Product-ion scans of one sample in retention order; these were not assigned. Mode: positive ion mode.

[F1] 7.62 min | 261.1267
> 188.0718 -- 100
> 259.1238 -- 47
> 134.1062 -- 46
> 187.0565 -- 40
> 131.0651 -- 39
> 91.9562 -- 38
> 225.1297 -- 38
> 107.0914 -- 36
> 235.0377 -- 36
> 213.0375 -- 35
> 126.9687 -- 34
> 237.0375 -- 34
> 175.0889 -- 33
> 218.9373 -- 31
> 197.1663 -- 30
> 170.0555 -- 26

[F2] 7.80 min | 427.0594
> 293.0425 -- 100
> 265.0466 -- 48
> 294.0428 -- 17
> 266.0572 -- 11
> 237.0503 -- 7
> 347.8609 -- 6
> 321.9071 -- 6
> 292.0341 -- 5
> 336.0359 -- 5
> 297.0292 -- 5
> 299.0416 -- 5
> 208.0470 -- 5
> 181.0647 -- 5
> 269.0407 -- 5
> 292.9566 -- 5
> 361.1187 -- 5
> 427.0630 -- 5
> 267.0604 -- 5
> 90.0895 -- 5
> 240.1826 -- 5
> 247.0298 -- 5
> 298.0339 -- 4

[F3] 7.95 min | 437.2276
> 437.2340 -- 100
> 344.0142 -- 8
> 435.1742 -- 8
> 299.7816 -- 7
> 326.0301 -- 6
> 398.4082 -- 6
> 263.8997 -- 6
> 418.2183 -- 6
> 278.0458 -- 6
> 256.0216 -- 6
> 410.0851 -- 6
> 295.0585 -- 6
> 370.0918 -- 6
> 265.1361 -- 5
> 257.2842 -- 5
> 362.1363 -- 5
> 394.0897 -- 5
> 214.0376 -- 5
> 340.7438 -- 5
> 173.1005 -- 5
> 149.1074 -- 5
> 229.7789 -- 5

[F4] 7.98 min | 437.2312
> 437.2326 -- 100
> 172.9881 -- 11
> 392.1288 -- 10
> 275.9889 -- 10
> 151.0803 -- 9
> 346.8774 -- 9
> 322.1820 -- 9
> 337.1202 -- 9
> 381.1630 -- 9
> 405.8403 -- 9
> 250.1924 -- 8
> 320.9578 -- 8
> 357.3628 -- 8
> 399.0485 -- 8
> 195.2396 -- 7
> 213.1535 -- 7
> 435.1317 -- 7
> 102.0582 -- 7
> 213.9330 -- 7
> 382.0222 -- 7
> 391.0378 -- 7
> 155.8388 -- 7

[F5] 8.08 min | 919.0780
> 806.1210 -- 100
> 163.0491 -- 62
> 605.1066 -- 60
> 335.8390 -- 59
> 611.9146 -- 53
> 133.0296 -- 51
> 903.1595 -- 48
> 310.1395 -- 47
> 413.9480 -- 47
> 786.0172 -- 47
> 884.5463 -- 46
> 244.9595 -- 45
> 681.2668 -- 44
> 789.6373 -- 44
> 910.8861 -- 44
> 778.1089 -- 43
> 633.0884 -- 40
> 691.1077 -- 37
> 917.1794 -- 37
> 791.0056 -- 34
> 790.0042 -- 32
> 919.0748 -- 32

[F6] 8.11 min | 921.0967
> 921.0981 -- 100
> 605.1133 -- 70
> 789.9902 -- 69
> 632.0724 -- 64
> 759.0964 -- 57
> 169.0399 -- 53
> 638.5087 -- 53
> 643.0684 -- 51
> 702.8121 -- 51
> 699.1339 -- 48
> 627.0584 -- 46
> 727.9755 -- 45
> 185.0448 -- 43
> 337.1132 -- 43
> 783.5529 -- 42
> 883.2683 -- 42
> 296.0650 -- 41
> 812.4797 -- 41
> 677.9977 -- 40
> 900.6492 -- 39
> 427.0737 -- 38
> 578.2179 -- 38

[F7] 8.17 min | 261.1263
> 261.1290 -- 100
> 188.0678 -- 20
> 259.1495 -- 13
> 244.9996 -- 6
> 255.0098 -- 6
> 190.0625 -- 6
> 189.0704 -- 6
> 231.8775 -- 5
> 116.9626 -- 5
> 219.1342 -- 5
> 156.0936 -- 5
> 142.0690 -- 5
> 217.0004 -- 5
> 173.0927 -- 5
> 243.0564 -- 5
> 171.0979 -- 5
> 204.0668 -- 5
> 143.9947 -- 5
> 151.0654 -- 5
> 238.0678 -- 4
> 54.0448 -- 4
> 143.0636 -- 4

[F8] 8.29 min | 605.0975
> 488.1285 -- 100
> 413.1169 -- 95
> 433.0461 -- 73
> 473.0451 -- 73
> 523.0990 -- 67
> 469.1061 -- 66
> 494.4990 -- 66
> 541.0709 -- 66
> 128.0542 -- 65
> 464.7314 -- 63
> 531.1050 -- 63
> 513.0374 -- 62
> 598.6738 -- 60
> 544.5087 -- 58
> 489.2549 -- 57
> 495.0878 -- 57
> 396.2228 -- 56
> 510.9748 -- 56
> 487.1264 -- 54
> 252.0818 -- 53
> 295.0643 -- 53
> 289.1435 -- 52

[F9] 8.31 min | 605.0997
> 605.1041 -- 100
> 485.0981 -- 25
> 412.0346 -- 12
> 265.8305 -- 11
> 208.9925 -- 11
> 575.2635 -- 11
> 603.1041 -- 11
> 279.0538 -- 11
> 486.0980 -- 11
> 410.6823 -- 11
> 273.9987 -- 11
> 470.1050 -- 10
> 380.0874 -- 10
> 508.2159 -- 10
> 513.0944 -- 10
> 601.0574 -- 10
> 514.1036 -- 10
> 587.0851 -- 10
> 454.9915 -- 10
> 589.0941 -- 10
> 312.8935 -- 9
> 334.0430 -- 9

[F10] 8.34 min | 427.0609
> 293.0424 -- 100
> 265.0489 -- 58
> 294.0470 -- 31
> 266.0503 -- 20
> 359.0464 -- 13
> 237.0480 -- 11
> 295.0573 -- 11
> 295.0337 -- 10
> 248.0403 -- 9
> 301.0353 -- 9
> 278.0260 -- 8
> 259.7966 -- 8
> 188.9091 -- 8
> 249.0526 -- 8
> 227.0343 -- 8
> 135.0249 -- 8
> 220.1372 -- 8
> 237.0698 -- 8
> 242.0490 -- 8
> 292.2108 -- 7
> 210.0583 -- 7
> 149.8156 -- 7

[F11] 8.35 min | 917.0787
> 295.0654 -- 100
> 605.0981 -- 79
> 805.0896 -- 76
> 175.0886 -- 66
> 214.1163 -- 66
> 267.0747 -- 66
> 770.0332 -- 66
> 789.9865 -- 66
> 145.1003 -- 63
> 689.1147 -- 62
> 777.7239 -- 62
> 457.2355 -- 59
> 655.0700 -- 59
> 433.9573 -- 58
> 629.0627 -- 58
> 674.0795 -- 58
> 737.0458 -- 58
> 627.0982 -- 56
> 643.5117 -- 56
> 761.0898 -- 55
> 802.1127 -- 55
> 913.0668 -- 55

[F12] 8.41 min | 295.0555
> 221.0573 -- 100
> 249.0517 -- 52
> 222.0651 -- 22
> 167.0816 -- 18
> 265.0498 -- 16
> 267.0646 -- 13
> 210.7916 -- 12
> 172.9775 -- 11
> 250.0608 -- 11
> 149.0151 -- 10
> 175.0544 -- 9
> 218.9811 -- 9
> 254.1049 -- 9
> 279.1222 -- 9
> 165.0166 -- 9
> 94.8877 -- 8
> 172.1357 -- 8
> 290.7224 -- 8
> 101.8893 -- 8
> 137.0236 -- 8
> 213.9998 -- 8
> 163.0715 -- 8

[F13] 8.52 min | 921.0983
> 921.1033 -- 100
> 691.1188 -- 99
> 647.0972 -- 85
> 605.0988 -- 84
> 313.0627 -- 82
> 516.2614 -- 76
> 447.0577 -- 70
> 545.9685 -- 69
> 790.1122 -- 69
> 84.1164 -- 65
> 687.1133 -- 62
> 617.0594 -- 61
> 634.1186 -- 61
> 655.0917 -- 61
> 795.2458 -- 61
> 587.0913 -- 59
> 918.1932 -- 59
> 771.0950 -- 58
> 808.1284 -- 58
> 615.0302 -- 57
> 623.0674 -- 57
> 673.0714 -- 57

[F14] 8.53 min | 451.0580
> 451.0641 -- 100
> 317.0413 -- 73
> 449.0486 -- 33
> 318.0453 -- 13
> 295.0564 -- 11
> 398.0397 -- 9
> 209.0013 -- 9
> 199.0236 -- 8
> 112.0496 -- 8
> 335.0576 -- 8
> 175.0152 -- 7
> 296.0569 -- 7
> 356.0497 -- 7
> 157.0125 -- 6
> 274.0352 -- 6
> 433.1789 -- 6
> 294.0537 -- 6
> 319.0489 -- 6
> 224.9834 -- 6
> 382.0304 -- 6
> 157.0912 -- 6
> 376.0976 -- 6

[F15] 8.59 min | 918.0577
> 673.1010 -- 100
> 677.9918 -- 74
> 605.0986 -- 69
> 790.0150 -- 58
> 852.9962 -- 54
> 671.3176 -- 53
> 807.1238 -- 52
> 203.1722 -- 49
> 295.0634 -- 48
> 568.2195 -- 48
> 576.1942 -- 47
> 629.9265 -- 46
> 634.1168 -- 46
> 181.0430 -- 44
> 576.0891 -- 44
> 288.0374 -- 43
> 687.0132 -- 43
> 689.0905 -- 43
> 698.2016 -- 43
> 888.8597 -- 43
> 214.9500 -- 42
> 735.6954 -- 42

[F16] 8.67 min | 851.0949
> 699.0751 -- 100
> 700.0806 -- 66
> 717.0811 -- 60
> 573.0810 -- 60
> 603.0907 -- 55
> 601.0762 -- 50
> 605.1017 -- 41
> 701.0823 -- 40
> 602.0757 -- 39
> 703.1067 -- 37
> 719.0893 -- 37
> 718.0914 -- 32
> 619.0833 -- 24
> 704.1154 -- 24
> 739.1393 -- 24
> 702.0966 -- 24
> 737.1220 -- 21
> 583.0652 -- 19
> 591.1006 -- 19
> 851.1032 -- 18
> 293.0414 -- 18
> 721.1110 -- 17

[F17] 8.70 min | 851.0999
> 699.0754 -- 100
> 601.0792 -- 78
> 717.0784 -- 69
> 701.0845 -- 65
> 603.0870 -- 55
> 721.1115 -- 46
> 703.1127 -- 45
> 700.0833 -- 42
> 605.0999 -- 41
> 573.0856 -- 38
> 602.0792 -- 37
> 719.1057 -- 31
> 718.0900 -- 31
> 293.0440 -- 27
> 427.0707 -- 27
> 702.0938 -- 26
> 604.0885 -- 25
> 555.0701 -- 22
> 720.0941 -- 19
> 619.0873 -- 18
> 606.1151 -- 18
> 557.0847 -- 17

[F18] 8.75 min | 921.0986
> 921.1099 -- 100
> 674.0934 -- 87
> 627.0920 -- 81
> 673.1049 -- 81
> 789.9948 -- 74
> 645.0975 -- 72
> 691.0961 -- 67
> 808.1205 -- 60
> 807.1017 -- 60
> 606.0891 -- 59
> 657.0810 -- 53
> 689.0850 -- 52
> 633.1024 -- 51
> 805.1031 -- 50
> 891.1060 -- 47
> 685.1014 -- 47
> 787.1027 -- 47
> 806.1081 -- 47
> 919.1476 -- 47
> 654.0832 -- 46
> 809.0797 -- 46
> 870.3560 -- 43

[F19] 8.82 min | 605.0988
> 605.1061 -- 100
> 531.1060 -- 18
> 513.0960 -- 15
> 532.1063 -- 13
> 469.1080 -- 12
> 497.0914 -- 11
> 485.1021 -- 11
> 514.0994 -- 10
> 559.1095 -- 9
> 468.1013 -- 9
> 542.1053 -- 9
> 149.0347 -- 8
> 307.0485 -- 8
> 498.0770 -- 8
> 429.6521 -- 8
> 503.0377 -- 8
> 295.0564 -- 7
> 487.1169 -- 7
> 560.0979 -- 7
> 223.0795 -- 7
> 498.5791 -- 7
> 282.0797 -- 7

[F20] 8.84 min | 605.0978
> 605.1046 -- 100
> 469.0987 -- 7
> 514.1174 -- 7
> 503.1194 -- 6
> 413.1144 -- 6
> 451.0902 -- 5
> 495.0837 -- 5
> 603.0825 -- 5
> 279.0728 -- 5
> 355.9783 -- 5
> 473.1060 -- 5
> 485.1826 -- 5
> 249.0637 -- 5
> 294.0540 -- 5
> 460.1051 -- 5
> 504.1065 -- 5
> 513.0856 -- 5
> 529.0934 -- 5
> 329.1577 -- 4
> 174.0265 -- 4
> 471.0519 -- 4
> 534.7810 -- 4

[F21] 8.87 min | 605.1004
> 605.1074 -- 100
> 513.0931 -- 10
> 486.1137 -- 10
> 430.1192 -- 8
> 587.1033 -- 7
> 514.1009 -- 7
> 485.1004 -- 7
> 467.0839 -- 7
> 469.1058 -- 7
> 495.0876 -- 6
> 503.1152 -- 6
> 531.1039 -- 6
> 458.1223 -- 6
> 515.1055 -- 6
> 496.0955 -- 5
> 420.1674 -- 5
> 406.0896 -- 5
> 271.0781 -- 5
> 486.5474 -- 5
> 441.1234 -- 5
> 487.1157 -- 5
> 294.0380 -- 4

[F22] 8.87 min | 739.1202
> 605.1078 -- 100
> 606.1132 -- 34
> 607.1182 -- 17
> 603.0877 -- 16
> 705.1025 -- 13
> 703.0949 -- 12
> 295.0540 -- 9
> 614.5029 -- 9
> 722.1278 -- 9
> 704.1227 -- 8
> 236.0918 -- 8
> 726.2052 -- 7
> 172.9780 -- 7
> 296.1133 -- 7
> 333.1093 -- 7
> 619.7341 -- 7
> 226.0985 -- 6
> 621.1246 -- 6
> 157.0065 -- 6
> 293.0416 -- 6
> 405.0435 -- 6
> 512.0919 -- 6

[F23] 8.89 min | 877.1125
> 877.1254 -- 100
> 875.1022 -- 44
> 451.0571 -- 28
> 645.0976 -- 24
> 605.1134 -- 22
> 627.0868 -- 18
> 628.0985 -- 17
> 873.0838 -- 15
> 646.0896 -- 14
> 646.0994 -- 14
> 452.0659 -- 13
> 317.0398 -- 12
> 874.0965 -- 11
> 741.0860 -- 11
> 743.0959 -- 10
> 450.0678 -- 10
> 762.1082 -- 9
> 630.5273 -- 9
> 746.0768 -- 9
> 848.2147 -- 9
> 606.0927 -- 9
> 427.0574 -- 8

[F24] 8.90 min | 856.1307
> 605.1084 -- 100
> 703.1036 -- 75
> 603.0921 -- 63
> 606.1083 -- 58
> 701.0938 -- 45
> 702.1010 -- 38
> 704.1116 -- 38
> 604.0942 -- 26
> 720.1099 -- 22
> 719.0980 -- 20
> 705.1108 -- 15
> 607.1076 -- 15
> 576.0994 -- 14
> 722.1177 -- 12
> 295.0562 -- 11
> 738.1219 -- 11
> 739.1346 -- 11
> 700.0811 -- 10
> 574.0868 -- 9
> 531.1159 -- 9
> 721.1196 -- 9
> 426.6667 -- 9

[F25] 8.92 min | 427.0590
> 293.0428 -- 100
> 265.0483 -- 89
> 294.0481 -- 25
> 266.0512 -- 19
> 295.0558 -- 15
> 174.7861 -- 10
> 221.0605 -- 10
> 233.0432 -- 9
> 360.0681 -- 9
> 249.0531 -- 8
> 189.0571 -- 8
> 278.0429 -- 8
> 292.9942 -- 8
> 359.0474 -- 8
> 224.0975 -- 8
> 269.0400 -- 8
> 407.0524 -- 8
> 189.9805 -- 7
> 351.0609 -- 7
> 111.0049 -- 7
> 214.0467 -- 7
> 373.2312 -- 7

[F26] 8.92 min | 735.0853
> 605.1066 -- 100
> 603.0874 -- 25
> 606.1201 -- 15
> 575.0798 -- 12
> 704.1241 -- 12
> 704.0852 -- 11
> 559.0989 -- 10
> 657.2988 -- 10
> 510.0710 -- 9
> 305.1370 -- 9
> 570.0438 -- 9
> 585.5878 -- 9
> 461.1002 -- 9
> 700.0845 -- 9
> 468.0370 -- 9
> 637.9958 -- 9
> 317.0353 -- 9
> 496.1027 -- 9
> 497.0918 -- 9
> 528.0957 -- 9
> 280.0411 -- 8
> 506.3737 -- 8

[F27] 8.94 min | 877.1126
> 627.0856 -- 100
> 645.0912 -- 65
> 646.0997 -- 60
> 744.1154 -- 48
> 605.1116 -- 45
> 628.0966 -- 44
> 875.1108 -- 42
> 743.1089 -- 39
> 762.1129 -- 34
> 606.0980 -- 30
> 451.0596 -- 29
> 731.1259 -- 28
> 643.0922 -- 26
> 647.1061 -- 24
> 703.0964 -- 23
> 606.1316 -- 21
> 761.1032 -- 21
> 874.0864 -- 21
> 692.5920 -- 20
> 873.0955 -- 20
> 611.3192 -- 19
> 875.2949 -- 19

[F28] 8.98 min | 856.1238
> 605.1060 -- 100
> 701.0948 -- 57
> 703.1056 -- 55
> 603.0947 -- 53
> 606.1081 -- 32
> 704.1046 -- 31
> 721.1147 -- 31
> 702.0898 -- 28
> 722.1215 -- 27
> 739.1276 -- 22
> 604.0880 -- 20
> 575.0939 -- 19
> 574.0854 -- 15
> 700.0830 -- 14
> 587.0979 -- 13
> 295.0561 -- 13
> 705.1099 -- 12
> 719.1074 -- 12
> 720.0989 -- 12
> 557.0832 -- 10
> 706.1192 -- 9
> 607.1111 -- 8

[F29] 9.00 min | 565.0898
> 431.0745 -- 100
> 432.0776 -- 45
> 429.0628 -- 24
> 357.0797 -- 23
> 356.0676 -- 18
> 339.0684 -- 17
> 385.0753 -- 15
> 329.0786 -- 14
> 431.9534 -- 14
> 417.0517 -- 13
> 401.0657 -- 12
> 386.0804 -- 12
> 253.0783 -- 11
> 392.8783 -- 11
> 391.9399 -- 10
> 524.3062 -- 10
> 402.0722 -- 10
> 442.0974 -- 10
> 367.0432 -- 9
> 368.0673 -- 9
> 374.0787 -- 9
> 430.4573 -- 9

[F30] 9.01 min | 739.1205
> 605.1044 -- 100
> 606.1107 -- 39
> 703.1041 -- 18
> 603.0958 -- 13
> 704.0989 -- 11
> 295.0622 -- 10
> 604.0979 -- 9
> 701.0859 -- 8
> 587.0925 -- 7
> 294.0509 -- 7
> 513.1022 -- 6
> 702.0897 -- 6
> 603.3916 -- 5
> 588.1169 -- 5
> 705.1171 -- 5
> 531.1063 -- 5
> 721.1213 -- 5
> 515.1082 -- 4
> 721.1943 -- 4
> 736.8675 -- 4
> 722.1217 -- 4
> 315.0622 -- 4

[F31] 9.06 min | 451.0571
> 451.0623 -- 100
> 317.0418 -- 94
> 295.0631 -- 30
> 449.0473 -- 30
> 431.0785 -- 20
> 449.1809 -- 13
> 185.1123 -- 13
> 249.0534 -- 13
> 289.0553 -- 11
> 335.0495 -- 10
> 318.0444 -- 10
> 338.7960 -- 10
> 337.0451 -- 9
> 157.0062 -- 9
> 181.0538 -- 8
> 191.0050 -- 8
> 390.0482 -- 8
> 200.8047 -- 8
> 297.0674 -- 8
> 75.9115 -- 8
> 275.1757 -- 8
> 301.0894 -- 8

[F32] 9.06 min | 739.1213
> 605.1052 -- 100
> 606.1110 -- 45
> 703.1107 -- 18
> 704.1213 -- 16
> 603.0931 -- 12
> 531.1166 -- 11
> 607.1171 -- 10
> 555.0599 -- 9
> 604.1115 -- 9
> 295.0616 -- 7
> 588.1330 -- 6
> 608.2075 -- 6
> 577.1123 -- 5
> 588.6834 -- 5
> 604.3065 -- 5
> 702.0891 -- 5
> 487.1261 -- 5
> 605.2169 -- 5
> 293.0450 -- 5
> 314.1339 -- 5
> 441.1810 -- 5
> 476.0799 -- 5

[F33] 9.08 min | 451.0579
> 451.0595 -- 100
> 317.0398 -- 67
> 449.0468 -- 34
> 318.0454 -- 27
> 295.0584 -- 26
> 185.1084 -- 14
> 296.0599 -- 11
> 249.0538 -- 10
> 221.0586 -- 9
> 172.9748 -- 8
> 335.0509 -- 8
> 431.0708 -- 7
> 319.0514 -- 7
> 342.0054 -- 6
> 447.9878 -- 6
> 348.9120 -- 6
> 411.0734 -- 6
> 425.0765 -- 6
> 131.9139 -- 6
> 205.0433 -- 6
> 429.0828 -- 6
> 241.0685 -- 5

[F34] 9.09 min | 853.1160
> 605.1066 -- 100
> 703.1088 -- 78
> 603.0912 -- 73
> 601.0796 -- 53
> 701.0844 -- 52
> 699.0775 -- 49
> 573.0795 -- 43
> 719.1001 -- 41
> 606.1079 -- 35
> 575.0972 -- 34
> 704.1082 -- 34
> 721.1145 -- 32
> 604.0874 -- 27
> 700.0801 -- 26
> 718.1015 -- 18
> 720.1048 -- 18
> 722.1149 -- 17
> 717.0846 -- 16
> 740.1334 -- 15
> 295.0584 -- 15
> 620.0833 -- 14
> 739.1296 -- 14

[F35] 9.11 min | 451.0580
> 451.0610 -- 100
> 317.0404 -- 48
> 295.0589 -- 21
> 449.0452 -- 18
> 185.1171 -- 15
> 333.0247 -- 10
> 335.0512 -- 10
> 294.0545 -- 9
> 318.0399 -- 8
> 266.0545 -- 7
> 296.0623 -- 7
> 321.9570 -- 6
> 390.0427 -- 6
> 115.1423 -- 5
> 434.8910 -- 5
> 217.0337 -- 5
> 359.1393 -- 5
> 431.5184 -- 5
> 130.1664 -- 5
> 199.7963 -- 5
> 172.9714 -- 5
> 425.0350 -- 5

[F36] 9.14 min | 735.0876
> 605.1082 -- 100
> 606.1012 -- 33
> 603.0952 -- 30
> 703.1072 -- 22
> 295.0546 -- 21
> 604.0988 -- 14
> 701.0743 -- 14
> 621.0952 -- 14
> 575.0828 -- 13
> 573.0791 -- 13
> 576.0928 -- 13
> 574.0894 -- 11
> 602.0724 -- 11
> 587.0994 -- 11
> 679.3038 -- 11
> 487.1183 -- 10
> 513.0978 -- 9
> 699.0802 -- 9
> 722.1329 -- 9
> 312.1227 -- 9
> 451.0551 -- 9
> 721.1464 -- 9

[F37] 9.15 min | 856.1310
> 605.1080 -- 100
> 295.0590 -- 86
> 703.1039 -- 58
> 603.0942 -- 48
> 701.0905 -- 44
> 704.1095 -- 33
> 606.1077 -- 30
> 719.0955 -- 28
> 721.1113 -- 28
> 293.0430 -- 28
> 604.0964 -- 26
> 296.0619 -- 20
> 607.1093 -- 20
> 702.0931 -- 16
> 705.1276 -- 16
> 411.0654 -- 15
> 739.1213 -- 15
> 720.1079 -- 15
> 294.0486 -- 15
> 740.1441 -- 13
> 575.0886 -- 13
> 587.0890 -- 12

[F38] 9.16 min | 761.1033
> 761.1104 -- 100
> 451.0640 -- 38
> 627.0868 -- 29
> 645.1039 -- 20
> 452.0648 -- 15
> 449.0355 -- 12
> 628.0959 -- 12
> 759.0983 -- 10
> 296.0699 -- 10
> 605.1118 -- 9
> 265.1493 -- 9
> 691.0884 -- 9
> 333.8172 -- 8
> 606.1028 -- 8
> 639.0510 -- 8
> 227.0746 -- 7
> 267.0356 -- 7
> 311.0827 -- 7
> 367.1800 -- 7
> 418.2917 -- 7
> 607.1669 -- 7
> 167.0709 -- 6

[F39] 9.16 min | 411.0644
> 295.0585 -- 100
> 296.0632 -- 26
> 267.0601 -- 22
> 249.0540 -- 13
> 221.0570 -- 11
> 373.1153 -- 8
> 211.0749 -- 7
> 257.0417 -- 7
> 300.0436 -- 7
> 250.0605 -- 7
> 391.2068 -- 6
> 188.0647 -- 6
> 323.2079 -- 6
> 135.1198 -- 6
> 158.1029 -- 6
> 268.0699 -- 6
> 285.3481 -- 6
> 237.9696 -- 6
> 326.9976 -- 6
> 172.9688 -- 6
> 266.0640 -- 5
> 213.0545 -- 5

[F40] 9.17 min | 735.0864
> 605.1041 -- 100
> 603.0901 -- 66
> 606.1115 -- 32
> 295.0604 -- 25
> 721.1129 -- 25
> 719.1002 -- 24
> 703.1091 -- 22
> 604.0932 -- 21
> 704.1091 -- 16
> 601.0714 -- 16
> 559.1011 -- 15
> 294.0430 -- 15
> 573.0682 -- 14
> 621.1176 -- 14
> 293.0503 -- 12
> 558.9490 -- 12
> 575.0918 -- 12
> 499.4812 -- 11
> 452.0683 -- 11
> 428.0772 -- 10
> 601.9257 -- 10
> 334.9928 -- 10

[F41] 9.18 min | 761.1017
> 761.1116 -- 100
> 627.0829 -- 32
> 605.1104 -- 23
> 759.0943 -- 16
> 295.0592 -- 11
> 703.1126 -- 8
> 451.0612 -- 8
> 607.1335 -- 8
> 715.1066 -- 8
> 281.3379 -- 7
> 685.6218 -- 7
> 628.0853 -- 7
> 338.1956 -- 7
> 409.0746 -- 7
> 611.5699 -- 7
> 698.5443 -- 7
> 572.9412 -- 7
> 359.1432 -- 6
> 675.0779 -- 6
> 233.0522 -- 6
> 645.0895 -- 6
> 521.9843 -- 6

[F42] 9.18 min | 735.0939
> 605.1056 -- 100
> 603.0951 -- 29
> 606.1080 -- 25
> 604.0914 -- 24
> 295.0583 -- 17
> 720.1321 -- 14
> 601.0789 -- 12
> 704.1171 -- 11
> 513.0895 -- 11
> 531.0983 -- 11
> 573.0803 -- 11
> 657.6863 -- 11
> 605.2271 -- 10
> 701.0830 -- 10
> 719.1111 -- 10
> 575.0912 -- 10
> 718.1252 -- 10
> 703.1003 -- 10
> 552.0211 -- 9
> 700.0711 -- 9
> 514.1029 -- 8
> 406.8033 -- 8

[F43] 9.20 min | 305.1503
> 229.9633 -- 100
> 221.0538 -- 92
> 295.0554 -- 76
> 231.9870 -- 75
> 285.1266 -- 65
> 247.1480 -- 64
> 209.1048 -- 61
> 183.7825 -- 60
> 231.1298 -- 59
> 303.1013 -- 59
> 137.0540 -- 56
> 199.1077 -- 56
> 219.0992 -- 56
> 286.9848 -- 56
> 133.0641 -- 55
> 166.0898 -- 55
> 289.9936 -- 55
> 266.1487 -- 53
> 287.1214 -- 53
> 84.9179 -- 50
> 106.8546 -- 50
> 226.9969 -- 50

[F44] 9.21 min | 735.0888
> 605.1036 -- 100
> 606.1093 -- 33
> 703.1044 -- 31
> 575.0958 -- 16
> 603.0826 -- 15
> 604.0939 -- 14
> 587.0974 -- 14
> 523.1081 -- 12
> 621.1003 -- 12
> 701.1024 -- 12
> 602.0626 -- 11
> 601.0738 -- 9
> 290.0003 -- 9
> 719.1039 -- 8
> 585.0813 -- 8
> 293.0350 -- 8
> 570.9040 -- 8
> 515.1133 -- 8
> 704.0982 -- 8
> 305.1383 -- 8
> 593.1301 -- 8
> 668.5984 -- 8

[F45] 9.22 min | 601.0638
> 513.0955 -- 100
> 486.1131 -- 76
> 541.0736 -- 65
> 457.1083 -- 45
> 467.0838 -- 43
> 485.0997 -- 40
> 596.3483 -- 40
> 496.0745 -- 33
> 529.0917 -- 31
> 468.1039 -- 30
> 488.1241 -- 30
> 548.1280 -- 30
> 267.0490 -- 29
> 458.1174 -- 29
> 531.0844 -- 29
> 583.2972 -- 29
> 466.5310 -- 29
> 587.1009 -- 29
> 238.0712 -- 28
> 432.1064 -- 28
> 445.9684 -- 28
> 497.1090 -- 28

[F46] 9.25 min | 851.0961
> 603.0882 -- 100
> 605.1100 -- 83
> 701.0936 -- 65
> 703.1025 -- 57
> 601.0739 -- 52
> 699.0773 -- 51
> 702.0995 -- 46
> 573.0820 -- 38
> 719.0962 -- 36
> 721.1173 -- 35
> 704.1119 -- 30
> 574.0992 -- 23
> 700.0825 -- 22
> 604.0848 -- 19
> 720.0987 -- 18
> 575.0908 -- 18
> 602.0693 -- 16
> 718.0877 -- 16
> 606.1127 -- 14
> 585.0695 -- 13
> 540.0812 -- 13
> 739.1237 -- 12

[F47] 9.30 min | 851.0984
> 605.1047 -- 100
> 703.1090 -- 84
> 701.0908 -- 76
> 603.0886 -- 75
> 721.1191 -- 52
> 719.1006 -- 50
> 699.0775 -- 50
> 702.0924 -- 43
> 704.1135 -- 41
> 601.0751 -- 30
> 717.0860 -- 30
> 739.1292 -- 29
> 604.0893 -- 27
> 722.1230 -- 25
> 606.1067 -- 24
> 720.1043 -- 24
> 573.0793 -- 17
> 700.0826 -- 17
> 602.0792 -- 12
> 718.0875 -- 10
> 619.0809 -- 9
> 575.0881 -- 9

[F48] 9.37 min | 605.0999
> 605.1078 -- 100
> 513.0944 -- 8
> 467.0889 -- 8
> 441.1148 -- 8
> 469.0970 -- 7
> 468.0838 -- 7
> 533.1301 -- 7
> 485.1241 -- 7
> 550.0641 -- 7
> 515.1024 -- 6
> 263.1249 -- 6
> 399.3434 -- 6
> 420.0081 -- 6
> 422.8929 -- 5
> 545.4756 -- 5
> 547.7419 -- 5
> 279.0862 -- 5
> 379.0990 -- 5
> 435.0203 -- 5
> 532.1287 -- 5
> 332.0022 -- 5
> 485.1024 -- 5

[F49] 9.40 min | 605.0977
> 485.0990 -- 100
> 513.1005 -- 71
> 497.0690 -- 53
> 467.0922 -- 48
> 573.1075 -- 46
> 272.0188 -- 41
> 320.0633 -- 41
> 523.0986 -- 41
> 266.0479 -- 40
> 539.5963 -- 40
> 359.0977 -- 39
> 448.0511 -- 38
> 413.1336 -- 37
> 488.1281 -- 37
> 331.0919 -- 37
> 433.1451 -- 37
> 584.1912 -- 36
> 442.0677 -- 35
> 495.0762 -- 35
> 535.5906 -- 35
> 531.1082 -- 34
> 588.5626 -- 34

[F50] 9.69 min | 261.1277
> 261.1294 -- 100
> 133.0986 -- 18
> 206.1591 -- 10
> 124.0763 -- 10
> 199.1130 -- 9
> 135.1197 -- 8
> 160.1012 -- 8
> 211.0662 -- 8
> 149.0491 -- 8
> 175.1491 -- 8
> 131.0967 -- 8
> 245.0401 -- 8
> 233.7635 -- 8
> 205.1544 -- 7
> 145.0979 -- 7
> 176.1093 -- 7
> 195.1727 -- 7
> 213.0923 -- 7
> 184.8874 -- 7
> 99.8981 -- 7
> 138.0833 -- 7
> 155.0173 -- 7

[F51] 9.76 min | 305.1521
> 305.1551 -- 100
> 231.1368 -- 14
> 143.0172 -- 8
> 214.0638 -- 8
> 245.9102 -- 7
> 258.1950 -- 7
> 259.0977 -- 7
> 171.0459 -- 6
> 217.0620 -- 6
> 184.8875 -- 6
> 261.0717 -- 6
> 122.1044 -- 6
> 241.1456 -- 6
> 73.0686 -- 6
> 157.0161 -- 6
> 249.1460 -- 6
> 265.1425 -- 6
> 244.9841 -- 6
> 263.1179 -- 6
> 264.1100 -- 6
> 131.9299 -- 5
> 302.2092 -- 5

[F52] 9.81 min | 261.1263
> 261.1297 -- 100
> 211.8449 -- 5
> 210.9796 -- 4
> 179.0668 -- 4
> 203.8851 -- 4
> 206.7541 -- 4
> 148.8938 -- 4
> 146.1861 -- 4
> 214.0232 -- 4
> 147.0682 -- 4
> 228.9923 -- 4
> 124.9915 -- 4
> 170.0219 -- 4
> 259.2196 -- 4
> 181.0217 -- 3
> 244.0381 -- 3
> 239.7909 -- 3
> 203.1865 -- 3
> 215.1048 -- 3
> 258.7744 -- 3
> 109.1172 -- 3
> 185.0961 -- 3

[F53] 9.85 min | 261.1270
> 261.1301 -- 100
> 131.0834 -- 5
> 215.0553 -- 5
> 241.1555 -- 4
> 119.0711 -- 4
> 155.0821 -- 4
> 213.0664 -- 4
> 172.9335 -- 4
> 248.8064 -- 4
> 114.0857 -- 4
> 133.1147 -- 4
> 169.1073 -- 4
> 105.0437 -- 3
> 63.9106 -- 3
> 259.1015 -- 3
> 82.0899 -- 3
> 163.0719 -- 3
> 148.0452 -- 3
> 187.8578 -- 3
> 149.0349 -- 3
> 179.1364 -- 3
> 241.0843 -- 2

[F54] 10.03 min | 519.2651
> 273.1451 -- 100
> 271.1296 -- 39
> 289.1453 -- 33
> 291.1499 -- 19
> 269.1141 -- 18
> 274.1465 -- 13
> 144.0977 -- 10
> 474.1629 -- 10
> 337.2778 -- 9
> 267.1532 -- 9
> 287.1469 -- 8
> 493.3758 -- 8
> 503.1052 -- 8
> 434.7462 -- 8
> 137.0565 -- 8
> 288.9406 -- 8
> 249.0198 -- 7
> 472.0849 -- 7
> 184.8553 -- 7
> 249.1548 -- 7
> 502.3109 -- 7
> 270.1073 -- 7

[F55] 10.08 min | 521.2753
> 273.1440 -- 100
> 271.1288 -- 43
> 290.1475 -- 13
> 274.1503 -- 12
> 289.1371 -- 12
> 291.1547 -- 12
> 292.1532 -- 10
> 168.8768 -- 7
> 272.1324 -- 7
> 289.1841 -- 7
> 272.9225 -- 7
> 226.0713 -- 6
> 262.7309 -- 6
> 502.0563 -- 6
> 257.0825 -- 6
> 275.1617 -- 6
> 458.1302 -- 6
> 141.9957 -- 5
> 71.0934 -- 5
> 311.2024 -- 5
> 121.0928 -- 5
> 201.1660 -- 5

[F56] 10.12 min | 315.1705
> 273.1458 -- 100
> 315.1722 -- 59
> 291.1573 -- 39
> 272.1335 -- 35
> 274.1473 -- 31
> 188.1634 -- 11
> 307.0141 -- 11
> 144.0596 -- 10
> 163.1431 -- 10
> 297.1368 -- 10
> 157.1112 -- 9
> 201.1803 -- 9
> 273.2056 -- 9
> 300.0581 -- 9
> 179.8963 -- 9
> 294.1300 -- 9
> 193.0490 -- 8
> 198.0337 -- 8
> 290.9776 -- 8
> 255.1344 -- 8
> 105.0661 -- 8
> 116.0649 -- 8

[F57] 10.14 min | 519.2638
> 271.1285 -- 100
> 273.1451 -- 84
> 291.1565 -- 26
> 289.1405 -- 21
> 274.1471 -- 16
> 272.1328 -- 11
> 269.1136 -- 8
> 290.1409 -- 8
> 275.1609 -- 6
> 504.7672 -- 6
> 142.8176 -- 5
> 274.0977 -- 5
> 160.8605 -- 5
> 63.0590 -- 5
> 287.1282 -- 5
> 216.0243 -- 4
> 209.7789 -- 4
> 272.1012 -- 4
> 482.1186 -- 4
> 155.1142 -- 4
> 342.1568 -- 4
> 418.3861 -- 4

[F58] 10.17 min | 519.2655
> 271.1285 -- 100
> 273.1446 -- 78
> 289.1385 -- 33
> 272.1294 -- 14
> 291.1552 -- 13
> 274.1511 -- 12
> 269.1147 -- 12
> 290.1416 -- 7
> 270.1129 -- 6
> 221.1309 -- 4
> 275.1571 -- 4

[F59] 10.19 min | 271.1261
> 271.1286 -- 100
> 269.1367 -- 12
> 180.0829 -- 9
> 158.9570 -- 8
> 167.1433 -- 7
> 219.1730 -- 7
> 234.2328 -- 7
> 263.0667 -- 7
> 157.1012 -- 7
> 248.1066 -- 7
> 123.0323 -- 7
> 179.0883 -- 7
> 158.0957 -- 6
> 163.1125 -- 6
> 265.0526 -- 6
> 247.8653 -- 6
> 269.2057 -- 6
> 131.0469 -- 6
> 141.0723 -- 6
> 159.1109 -- 6
> 184.1389 -- 6
> 210.0702 -- 6

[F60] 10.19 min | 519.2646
> 271.1284 -- 100
> 273.1444 -- 69
> 291.1520 -- 28
> 148.0349 -- 17
> 289.1413 -- 14
> 269.1156 -- 14
> 216.0323 -- 13
> 272.1314 -- 11
> 274.1507 -- 10
> 107.9148 -- 8
> 164.1742 -- 8
> 516.7729 -- 8
> 176.8844 -- 7
> 396.6749 -- 7
> 227.1471 -- 7
> 316.0386 -- 7
> 474.7483 -- 7
> 102.0623 -- 7
> 403.0788 -- 7
> 97.1209 -- 7
> 124.9783 -- 6
> 134.1178 -- 6

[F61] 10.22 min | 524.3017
> 273.1446 -- 100
> 274.1478 -- 51
> 291.1531 -- 38
> 275.1538 -- 18
> 292.1576 -- 17
> 271.1274 -- 14
> 145.0670 -- 8
> 276.9058 -- 8
> 196.0304 -- 8
> 249.1579 -- 8
> 323.3839 -- 7
> 412.1521 -- 7
> 272.1367 -- 7
> 290.1497 -- 7
> 398.1786 -- 7
> 201.0532 -- 7
> 274.0351 -- 7
> 289.1510 -- 7
> 140.9588 -- 6
> 176.0673 -- 6
> 63.9902 -- 6
> 296.0788 -- 6

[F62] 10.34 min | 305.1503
> 292.1054 -- 100
> 219.0784 -- 99
> 265.0489 -- 76
> 231.1387 -- 74
> 249.1450 -- 72
> 166.0563 -- 61
> 266.9967 -- 61
> 287.1330 -- 60
> 129.0628 -- 58
> 187.1379 -- 58
> 285.1193 -- 58
> 125.0649 -- 57
> 244.0629 -- 57
> 303.1650 -- 57
> 267.0260 -- 56
> 173.1373 -- 54
> 270.8809 -- 54
> 273.1755 -- 54
> 272.1172 -- 53
> 197.8513 -- 51
> 133.0777 -- 49

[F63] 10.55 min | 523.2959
> 273.1422 -- 100
> 274.1486 -- 19
> 291.1557 -- 18
> 271.1277 -- 15
> 236.1483 -- 13
> 168.1095 -- 12
> 300.7788 -- 10
> 390.1018 -- 9
> 250.2208 -- 8
> 275.1696 -- 8
> 383.2565 -- 8
> 444.4943 -- 8
> 273.1063 -- 8
> 291.7553 -- 8
> 298.0992 -- 8
> 229.1431 -- 8
> 276.1642 -- 8
> 277.1839 -- 8
> 445.1575 -- 7
> 193.8683 -- 7
> 272.1193 -- 7
> 202.1071 -- 7

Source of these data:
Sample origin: Peltigera hymenina (lichen)
Mass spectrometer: maXis
Sample: method: UHPLC C18, Maxis Q-TOF, positive ESI; extract: 50:50 acetonitrile/water; material: lichen surface scrape
Project: Peltigera sp Lichen Average Surface Scrape
